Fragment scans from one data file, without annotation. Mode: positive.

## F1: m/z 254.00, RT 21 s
194.076:58 195.049:100 237.065:37

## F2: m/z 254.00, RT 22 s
194.071:58 195.045:100 237.063:37

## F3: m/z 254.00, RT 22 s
194.069:58 195.042:100 237.061:37

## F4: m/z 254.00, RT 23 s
194.073:57 195.047:100 237.062:36

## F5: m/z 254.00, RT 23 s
194.070:57 195.042:100 237.062:37

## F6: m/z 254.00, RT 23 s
194.064:57 195.037:100 237.060:37

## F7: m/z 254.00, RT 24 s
194.063:57 195.033:100 237.060:37

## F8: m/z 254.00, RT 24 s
194.061:58 195.030:100 237.060:38

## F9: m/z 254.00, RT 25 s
194.057:58 195.025:100 237.057:38

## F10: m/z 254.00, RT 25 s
194.056:58 195.024:100 237.055:38

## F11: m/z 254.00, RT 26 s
194.056:58 195.023:100 237.056:38

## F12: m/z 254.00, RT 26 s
194.054:58 195.021:100 237.057:38

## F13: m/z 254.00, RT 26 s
194.052:58 195.018:100 237.058:39

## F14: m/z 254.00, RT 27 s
194.052:58 195.017:100 237.057:39

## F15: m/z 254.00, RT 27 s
194.050:58 195.016:100 237.055:39

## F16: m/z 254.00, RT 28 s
194.050:58 195.015:100 237.056:39

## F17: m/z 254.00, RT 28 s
194.050:58 195.016:100 237.058:39

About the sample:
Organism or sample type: Xenorhabdus nematophila
Mass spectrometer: LTQ Velos
Study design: Siderophores (desferrioxamines) were collected from Xenorhabdus nematophila and analysed by LC-MS/MS for molecular networking. The runs appear to be HPLC fractions of culture extracts, with no defined treatment groups.
Method: LTQ Velos LC-MS/MS
Study: desferrioxamine Xenorhabdus
